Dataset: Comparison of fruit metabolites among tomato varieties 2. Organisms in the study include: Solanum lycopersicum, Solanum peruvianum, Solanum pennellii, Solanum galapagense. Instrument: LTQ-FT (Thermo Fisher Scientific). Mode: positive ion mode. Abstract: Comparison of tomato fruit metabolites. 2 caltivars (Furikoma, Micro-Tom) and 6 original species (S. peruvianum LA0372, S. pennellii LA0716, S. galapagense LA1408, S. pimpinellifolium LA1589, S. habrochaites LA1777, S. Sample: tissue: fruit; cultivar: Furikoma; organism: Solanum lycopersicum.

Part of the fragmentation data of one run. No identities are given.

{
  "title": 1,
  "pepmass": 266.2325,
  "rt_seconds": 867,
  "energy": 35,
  "msms": {"123.1133": 7, "165.0268": 2, "184.2075": 8, "202.0762": 6, "222.1611": 100, "223.1308": 9, "238.0082": 12, "239.2152": 2, "249.1586": 12}
}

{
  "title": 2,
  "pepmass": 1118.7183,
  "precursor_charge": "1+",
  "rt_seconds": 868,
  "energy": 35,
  "msms": {"682.1316": 49, "877.6130": 100, "1016.1956": 17}
}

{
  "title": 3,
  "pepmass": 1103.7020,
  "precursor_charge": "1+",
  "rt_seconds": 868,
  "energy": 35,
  "msms": {"339.3262": 17, "391.2737": 15, "393.2788": 10, "486.3156": 40, "487.1836": 22, "536.6336": 17, "598.9909": 9, "607.8983": 21, "608.8511": 10, "647.3535": 37, "648.2294": 26, "649.3655": 31, "665.2281": 60, "666.2513": 91, "667.2806": 100, "893.2726": 16, "894.2764": 17, "972.2007": 14, "1044.7670": 14, "1045.4636": 60, "1075.4807": 14, "1085.5215": 72}
}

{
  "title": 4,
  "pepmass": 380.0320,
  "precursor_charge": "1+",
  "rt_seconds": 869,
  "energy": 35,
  "msms": {"311.9502": 100}
}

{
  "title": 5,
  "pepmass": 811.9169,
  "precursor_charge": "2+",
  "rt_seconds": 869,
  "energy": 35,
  "msms": {"666.1043": 7, "666.8671": 9, "680.1849": 27, "680.9812": 50, "722.7051": 8, "723.4968": 17, "728.8654": 5, "736.8500": 70, "737.5523": 100, "788.8342": 27, "789.4893": 6, "793.9630": 9, "794.5654": 9, "802.5991": 8, "1066.5078": 7, "1067.5492": 8, "1164.6863": 9, "1165.6251": 13, "1166.5750": 19, "1167.5085": 5, "1222.4250": 6, "1223.4980": 7}
}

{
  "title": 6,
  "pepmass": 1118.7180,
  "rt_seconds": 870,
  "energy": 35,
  "msms": {"1101.5239": 100}
}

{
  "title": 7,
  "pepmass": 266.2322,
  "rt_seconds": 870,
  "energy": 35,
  "msms": {"222.1409": 14, "238.1090": 2, "249.0866": 4, "257.7535": 100}
}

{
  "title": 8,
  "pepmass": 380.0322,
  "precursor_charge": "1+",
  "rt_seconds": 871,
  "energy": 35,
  "msms": {"311.9160": 100}
}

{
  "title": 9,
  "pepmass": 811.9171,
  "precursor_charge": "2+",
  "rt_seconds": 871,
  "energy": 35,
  "msms": {"666.0151": 6, "666.9348": 17, "680.1630": 23, "680.9558": 43, "722.6871": 4, "723.5276": 15, "728.2112": 4, "736.7717": 49, "737.5132": 100, "738.4742": 4, "789.0176": 25, "794.2316": 13, "802.6091": 5, "995.4959": 4, "1065.4554": 4, "1066.4678": 5, "1067.5391": 5, "1164.5250": 6, "1165.5463": 13, "1166.5432": 15, "1222.5723": 5, "1223.5309": 8}
}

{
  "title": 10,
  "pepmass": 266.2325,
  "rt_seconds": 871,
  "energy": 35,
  "msms": {"202.0898": 5, "222.1070": 22, "223.1293": 3, "237.9634": 11, "257.8013": 100}
}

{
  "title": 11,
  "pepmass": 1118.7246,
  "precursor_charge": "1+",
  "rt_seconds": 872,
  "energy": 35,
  "msms": {"1022.2283": 100}
}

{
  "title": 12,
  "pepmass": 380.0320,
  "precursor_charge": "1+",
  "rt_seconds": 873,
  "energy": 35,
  "msms": {"311.9651": 100}
}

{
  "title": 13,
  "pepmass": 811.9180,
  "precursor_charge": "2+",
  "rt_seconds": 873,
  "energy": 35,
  "msms": {"666.1752": 6, "666.9324": 13, "680.0791": 19, "680.9298": 43, "722.7537": 4, "723.4648": 16, "728.1443": 5, "728.8881": 3, "736.6686": 30, "737.4380": 100, "738.4114": 4, "788.9781": 24, "794.0049": 10, "794.7142": 3, "802.7101": 5, "1066.5188": 6, "1067.5605": 4, "1164.6350": 5, "1165.6313": 12, "1166.5157": 14, "1222.6455": 4, "1223.5996": 5}
}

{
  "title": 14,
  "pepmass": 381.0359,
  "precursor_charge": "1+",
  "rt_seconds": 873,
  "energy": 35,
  "msms": {"311.9629": 32, "312.9699": 100}
}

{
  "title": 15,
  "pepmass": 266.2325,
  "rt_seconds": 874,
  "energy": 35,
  "msms": {"119.1411": 2, "123.1267": 5, "137.9646": 3, "166.1341": 12, "167.0816": 4, "174.0723": 6, "176.1306": 2, "184.1428": 9, "195.0740": 3, "202.0377": 59, "202.9822": 3, "221.2484": 2, "222.1397": 81, "223.2229": 11, "238.0472": 100, "239.0743": 8, "249.2008": 6, "251.0479": 2, "258.2339": 90}
}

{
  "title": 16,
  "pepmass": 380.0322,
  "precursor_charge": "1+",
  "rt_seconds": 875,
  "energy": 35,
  "msms": {"311.9817": 100}
}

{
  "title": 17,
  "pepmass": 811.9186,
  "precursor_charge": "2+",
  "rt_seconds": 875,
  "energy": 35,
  "msms": {"666.3301": 7, "667.0843": 10, "680.6407": 57, "681.4390": 7, "723.4604": 15, "728.5736": 6, "736.7211": 36, "737.4982": 100, "738.3698": 4, "789.0150": 24, "794.1929": 11, "802.6946": 5, "996.4040": 3, "1065.4672": 3, "1066.4833": 5, "1067.3984": 6, "1164.6326": 6, "1165.5685": 10, "1166.5479": 14, "1167.5505": 3, "1222.6511": 4, "1223.5596": 6}
}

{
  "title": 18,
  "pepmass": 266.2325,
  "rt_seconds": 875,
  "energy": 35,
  "msms": {"136.0537": 3, "166.0058": 16, "167.0967": 3, "173.9390": 8, "175.0810": 3, "175.8627": 4, "184.2223": 12, "185.1374": 2, "195.0675": 3, "202.0459": 47, "222.1679": 86, "223.2490": 7, "237.9565": 100, "239.0457": 7, "240.2784": 3, "248.2048": 7, "249.1309": 6, "255.3077": 2}
}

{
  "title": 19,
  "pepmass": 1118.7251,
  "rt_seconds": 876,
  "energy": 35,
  "msms": {"955.9515": 100, "1100.6573": 61}
}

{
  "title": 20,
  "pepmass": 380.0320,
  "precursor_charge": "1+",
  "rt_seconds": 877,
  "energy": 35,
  "msms": {"311.8980": 100}
}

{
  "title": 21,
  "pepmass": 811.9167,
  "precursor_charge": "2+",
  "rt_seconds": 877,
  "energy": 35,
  "msms": {"666.7086": 13, "680.1779": 20, "680.9829": 43, "682.0830": 3, "723.1946": 15, "723.9671": 4, "728.5694": 6, "736.6559": 27, "737.4538": 100, "738.3853": 4, "789.0167": 28, "794.2271": 13, "802.6204": 5, "995.5206": 3, "996.4866": 3, "1066.4211": 6, "1067.4504": 7, "1164.4943": 4, "1165.5364": 13, "1166.5090": 15, "1222.4871": 4, "1223.5396": 10}
}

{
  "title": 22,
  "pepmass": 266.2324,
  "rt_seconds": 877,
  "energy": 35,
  "msms": {"119.0836": 3, "123.0269": 2, "138.1328": 2, "166.0190": 12, "167.1248": 7, "174.1397": 6, "174.9241": 2, "184.1893": 3, "195.0848": 4, "195.9690": 3, "202.0743": 49, "203.0783": 4, "222.1224": 49, "223.1459": 6, "238.0265": 100, "239.0081": 5, "248.2081": 10, "249.1340": 4, "251.0726": 2, "258.3087": 21}
}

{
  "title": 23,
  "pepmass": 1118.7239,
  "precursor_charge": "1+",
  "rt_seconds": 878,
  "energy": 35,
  "msms": {"1080.9207": 100, "1101.3059": 45}
}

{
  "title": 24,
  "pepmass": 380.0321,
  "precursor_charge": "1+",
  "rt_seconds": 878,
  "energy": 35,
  "msms": {"311.9554": 100}
}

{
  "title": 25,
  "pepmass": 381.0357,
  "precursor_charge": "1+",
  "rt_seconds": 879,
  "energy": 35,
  "msms": {"312.1176": 41, "313.0270": 100}
}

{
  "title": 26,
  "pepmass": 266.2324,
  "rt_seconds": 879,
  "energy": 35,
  "msms": {"119.0954": 3, "166.0850": 5, "167.0509": 8, "174.0728": 6, "195.1009": 8, "201.9728": 39, "203.0214": 4, "222.1836": 28, "223.0792": 6, "225.1058": 3, "231.2546": 3, "237.9629": 100, "239.0736": 4, "248.2925": 3, "249.1537": 5, "257.8145": 90}
}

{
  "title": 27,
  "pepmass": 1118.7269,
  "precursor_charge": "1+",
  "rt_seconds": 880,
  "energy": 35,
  "msms": {"337.2627": 17, "794.5253": 21, "970.3186": 100, "1100.9106": 43}
}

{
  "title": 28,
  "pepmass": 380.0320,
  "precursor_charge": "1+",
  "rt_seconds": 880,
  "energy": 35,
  "msms": {"311.9124": 100}
}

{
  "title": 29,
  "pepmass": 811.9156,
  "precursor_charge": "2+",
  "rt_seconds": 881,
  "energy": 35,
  "msms": {"666.0336": 8, "666.9697": 12, "680.3208": 31, "681.0210": 43, "722.7499": 6, "723.5491": 14, "728.2310": 4, "736.7927": 48, "737.5264": 100, "788.9888": 34, "793.8437": 5, "794.4846": 9, "995.4044": 4, "1065.4041": 4, "1066.4392": 4, "1067.4918": 5, "1164.6578": 6, "1165.5938": 14, "1166.5439": 18, "1167.4590": 4, "1222.4648": 5, "1223.5575": 8}
}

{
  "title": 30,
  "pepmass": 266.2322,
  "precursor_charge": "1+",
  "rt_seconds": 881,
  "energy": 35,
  "msms": {"138.0995": 5, "166.0485": 14, "167.0200": 10, "174.1171": 10, "177.1052": 5, "195.1110": 4, "202.0159": 50, "203.0308": 3, "222.2036": 17, "223.1428": 7, "225.0024": 3, "229.9573": 2, "234.0638": 4, "235.1860": 3, "237.9347": 100, "239.0441": 2, "243.8825": 3, "249.2195": 22, "251.0899": 10, "257.7758": 82}
}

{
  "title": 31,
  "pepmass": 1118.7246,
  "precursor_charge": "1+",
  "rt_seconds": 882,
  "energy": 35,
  "msms": {"649.4297": 100}
}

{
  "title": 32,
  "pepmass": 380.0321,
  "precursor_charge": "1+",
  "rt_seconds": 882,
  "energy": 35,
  "msms": {"311.9642": 100}
}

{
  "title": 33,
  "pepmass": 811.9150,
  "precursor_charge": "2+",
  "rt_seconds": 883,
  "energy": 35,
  "msms": {"666.1034": 5, "666.9020": 13, "680.2063": 21, "680.9677": 54, "723.2361": 17, "723.9158": 4, "728.7623": 6, "736.7161": 50, "737.5008": 100, "738.4313": 4, "789.0585": 23, "794.0971": 11, "802.6144": 7, "995.3992": 4, "996.6022": 4, "1066.4314": 7, "1067.5526": 8, "1164.4807": 7, "1165.4725": 14, "1166.5078": 18, "1222.5704": 7, "1223.5381": 9}
}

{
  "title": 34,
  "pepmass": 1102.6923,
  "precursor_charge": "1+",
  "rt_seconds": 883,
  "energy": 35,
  "msms": {"339.2893": 5, "357.2326": 4, "392.1945": 5, "485.3135": 17, "486.3237": 18, "487.3620": 6, "504.3704": 6, "505.3156": 5, "607.1801": 5, "608.1771": 7, "633.1797": 5, "647.3114": 14, "648.3115": 31, "665.2891": 76, "666.3607": 100, "746.3057": 7, "892.2589": 14, "893.2366": 4, "971.1090": 4, "1043.8882": 9, "1044.5304": 16, "1084.6154": 48}
}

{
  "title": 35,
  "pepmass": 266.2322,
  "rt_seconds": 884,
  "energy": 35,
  "msms": {"119.0427": 3, "166.0327": 11, "167.2076": 3, "174.0578": 6, "177.1876": 3, "195.1430": 3, "202.0796": 59, "203.0522": 4, "220.2159": 3, "221.1629": 2, "222.1740": 13, "223.0324": 5, "230.2861": 5, "238.0558": 100, "248.1040": 9, "249.0600": 12, "257.7230": 54}
}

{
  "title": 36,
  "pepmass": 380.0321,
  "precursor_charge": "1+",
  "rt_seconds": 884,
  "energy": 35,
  "msms": {"311.9173": 100}
}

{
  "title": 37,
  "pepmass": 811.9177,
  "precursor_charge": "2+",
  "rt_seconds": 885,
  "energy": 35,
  "msms": {"666.7453": 10, "680.2667": 32, "681.0015": 38, "722.5892": 3, "723.3829": 17, "728.5535": 8, "736.6971": 36, "737.4274": 100, "738.4573": 4, "789.1076": 27, "793.7560": 4, "794.4961": 10, "802.5909": 3, "1065.4061": 3, "1066.4958": 6, "1067.5204": 3, "1164.5503": 7, "1165.5820": 14, "1166.5417": 16, "1167.5214": 4, "1222.6482": 4, "1223.5566": 6}
}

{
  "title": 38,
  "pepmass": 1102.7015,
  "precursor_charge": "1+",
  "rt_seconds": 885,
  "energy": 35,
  "msms": {"339.2081": 8, "391.3397": 4, "485.1933": 9, "486.2605": 20, "487.2868": 3, "505.3675": 5, "514.3642": 4, "607.2681": 8, "608.3649": 9, "632.3984": 5, "633.3354": 5, "647.2383": 16, "648.2541": 20, "665.2831": 68, "666.2482": 100, "746.2514": 10, "892.5068": 12, "971.4373": 5, "989.4220": 7, "1044.3336": 28, "1074.6062": 5, "1084.5073": 35}
}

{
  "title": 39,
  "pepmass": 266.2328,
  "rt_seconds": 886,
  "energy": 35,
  "msms": {"167.1382": 4, "174.0337": 8, "184.0278": 5, "195.0109": 2, "201.9411": 56, "202.8090": 6, "207.1359": 2, "220.1966": 3, "221.0639": 3, "222.2271": 6, "223.1285": 7, "225.0997": 2, "230.0437": 5, "238.0515": 100, "239.0192": 10, "247.9405": 6, "249.1095": 14, "256.9550": 5, "258.2709": 8}
}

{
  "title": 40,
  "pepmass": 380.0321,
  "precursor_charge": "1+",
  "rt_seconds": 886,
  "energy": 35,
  "msms": {"311.9285": 100}
}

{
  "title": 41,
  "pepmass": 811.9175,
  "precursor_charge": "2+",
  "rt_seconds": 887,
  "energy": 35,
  "msms": {"666.1108": 8, "666.9611": 14, "680.1772": 25, "680.9569": 52, "723.3807": 14, "728.0374": 3, "728.7316": 3, "736.5209": 22, "737.2557": 100, "738.0813": 30, "788.9859": 28, "794.1500": 12, "802.5776": 6, "995.5469": 3, "1066.4849": 8, "1067.4581": 5, "1164.4868": 6, "1165.6262": 14, "1166.5542": 15, "1167.6962": 4, "1222.6661": 7, "1223.6696": 7}
}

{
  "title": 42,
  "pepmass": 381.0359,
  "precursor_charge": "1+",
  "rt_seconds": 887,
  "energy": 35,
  "msms": {"312.0001": 31, "313.0126": 100}
}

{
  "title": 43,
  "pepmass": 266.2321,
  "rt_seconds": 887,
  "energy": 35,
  "msms": {"166.0346": 16, "167.0523": 7, "173.9991": 10, "175.1225": 5, "202.0387": 50, "203.0821": 5, "220.1061": 4, "222.0295": 8, "223.0607": 6, "229.9695": 2, "238.0040": 100, "239.1019": 3, "248.1547": 2, "248.9440": 8, "250.9193": 5, "258.0024": 21}
}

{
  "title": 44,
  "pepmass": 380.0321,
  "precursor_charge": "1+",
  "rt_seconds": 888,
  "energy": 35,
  "msms": {"311.9491": 100}
}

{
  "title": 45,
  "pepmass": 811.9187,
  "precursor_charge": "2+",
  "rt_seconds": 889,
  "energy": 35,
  "msms": {"665.9876": 4, "666.8640": 11, "680.1655": 26, "680.9451": 55, "722.7231": 5, "723.6133": 14, "728.8911": 5, "736.7800": 52, "737.5110": 100, "788.8333": 21, "789.4359": 8, "793.9338": 7, "794.5879": 7, "802.5345": 5, "1066.4620": 8, "1067.4164": 6, "1164.6445": 6, "1165.6285": 12, "1166.5552": 16, "1167.5592": 5, "1222.6053": 6, "1223.5208": 6}
}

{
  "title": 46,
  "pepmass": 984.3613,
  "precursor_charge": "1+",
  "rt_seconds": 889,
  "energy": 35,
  "msms": {"302.7476": 20, "304.1838": 67, "321.1148": 35, "322.2985": 74, "339.0228": 100, "480.1364": 22, "498.0499": 23, "499.8356": 7, "500.7753": 11, "588.4110": 6, "624.2035": 21, "642.3401": 7, "660.0395": 19, "760.3840": 6, "768.3034": 9, "791.7633": 8, "804.0121": 7, "808.1335": 15, "822.1837": 69, "922.2980": 12, "965.8661": 8, "966.4795": 36}
}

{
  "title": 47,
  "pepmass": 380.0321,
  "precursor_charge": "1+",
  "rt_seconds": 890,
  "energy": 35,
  "msms": {"311.9103": 100}
}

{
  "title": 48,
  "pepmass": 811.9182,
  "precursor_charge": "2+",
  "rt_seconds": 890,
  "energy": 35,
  "msms": {"666.1784": 8, "667.0040": 11, "680.1521": 23, "680.9476": 36, "722.6879": 3, "723.5081": 11, "728.7231": 4, "736.8036": 34, "737.5134": 100, "738.4371": 4, "788.7599": 18, "789.4234": 9, "794.1041": 12, "995.3860": 3, "1065.3668": 4, "1066.5144": 6, "1067.4237": 5, "1164.5637": 4, "1165.4811": 11, "1166.5027": 15, "1222.6381": 5, "1223.6284": 6}
}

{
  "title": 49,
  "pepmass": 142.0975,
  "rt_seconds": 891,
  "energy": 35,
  "msms": {"60.0787": 9, "96.0467": 4, "97.9751": 100, "101.0719": 4, "114.0815": 13, "124.1187": 33, "125.0740": 6}
}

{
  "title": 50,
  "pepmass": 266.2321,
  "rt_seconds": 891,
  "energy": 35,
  "msms": {"119.0177": 4, "138.1648": 3, "166.1264": 12, "167.1260": 9, "174.1367": 3, "175.1366": 2, "195.0518": 4, "202.0520": 57, "202.9852": 2, "220.1129": 4, "222.1304": 7, "223.0514": 3, "225.1039": 2, "238.0278": 100, "239.1091": 4, "248.1082": 5, "249.0629": 9}
}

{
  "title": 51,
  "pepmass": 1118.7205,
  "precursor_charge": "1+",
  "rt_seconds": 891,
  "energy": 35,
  "msms": {"374.2374": 44, "1006.3085": 21, "1044.0693": 26, "1071.9299": 100}
}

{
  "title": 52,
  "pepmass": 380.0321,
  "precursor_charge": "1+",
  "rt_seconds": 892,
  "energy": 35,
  "msms": {"311.9628": 100}
}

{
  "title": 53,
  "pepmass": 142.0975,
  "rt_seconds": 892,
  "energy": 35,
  "msms": {"98.0076": 100, "100.0450": 19, "101.0725": 2, "114.0324": 11, "124.1253": 61}
}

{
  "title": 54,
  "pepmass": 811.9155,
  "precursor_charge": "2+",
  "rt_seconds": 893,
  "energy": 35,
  "msms": {"308.0759": 4, "666.5131": 16, "680.5424": 60, "681.3795": 12, "722.7377": 7, "723.5808": 18, "728.5305": 8, "736.4666": 22, "737.2440": 100, "737.9855": 29, "788.8364": 25, "789.6677": 6, "794.3505": 9, "795.0322": 4, "802.4901": 5, "1066.4072": 6, "1067.5037": 8, "1164.5070": 6, "1165.6050": 15, "1166.5234": 15, "1222.5884": 5, "1223.5925": 8}
}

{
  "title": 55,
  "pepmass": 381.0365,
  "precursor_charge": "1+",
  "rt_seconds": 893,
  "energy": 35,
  "msms": {"311.9860": 33, "313.0005": 100}
}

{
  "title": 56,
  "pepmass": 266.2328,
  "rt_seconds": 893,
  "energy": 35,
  "msms": {"138.1006": 7, "166.1494": 8, "166.9952": 6, "195.1145": 4, "201.9579": 59, "203.0367": 5, "222.1442": 8, "222.9912": 4, "228.2645": 3, "230.0004": 4, "237.9305": 100, "239.0257": 2, "249.2256": 6, "257.0601": 4, "257.7556": 14}
}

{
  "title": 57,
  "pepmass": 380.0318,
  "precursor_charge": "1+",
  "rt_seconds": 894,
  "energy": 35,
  "msms": {"311.9657": 100}
}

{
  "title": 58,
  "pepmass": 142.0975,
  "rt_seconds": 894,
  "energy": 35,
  "msms": {"59.9913": 8, "71.0836": 2, "79.9858": 2, "96.0548": 8, "98.0223": 100, "124.0513": 82}
}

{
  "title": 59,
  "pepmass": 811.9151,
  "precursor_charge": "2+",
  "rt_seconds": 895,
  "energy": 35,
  "msms": {"666.1533": 7, "667.0029": 10, "680.6011": 53, "681.4335": 9, "722.7139": 4, "723.5032": 11, "728.4983": 8, "736.6890": 26, "737.4468": 100, "788.9288": 16, "789.6193": 5, "793.7746": 4, "794.3835": 6, "802.5701": 5, "995.4651": 3, "1066.3894": 4, "1067.4690": 5, "1164.5604": 3, "1165.5222": 10, "1166.4702": 15, "1222.5433": 4, "1223.5415": 7}
}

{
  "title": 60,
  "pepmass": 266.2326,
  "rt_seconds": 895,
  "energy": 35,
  "msms": {"123.0631": 2, "138.1017": 5, "166.1493": 12, "167.1021": 9, "173.9842": 10, "195.0920": 7, "202.0626": 59, "202.9512": 3, "220.1416": 3, "221.0265": 3, "222.1218": 7, "222.9545": 4, "224.1393": 2, "230.1023": 3, "238.0025": 100, "239.0314": 2, "243.2376": 5, "246.2319": 3, "248.1174": 9, "249.1245": 24, "256.7618": 2, "257.8141": 21}
}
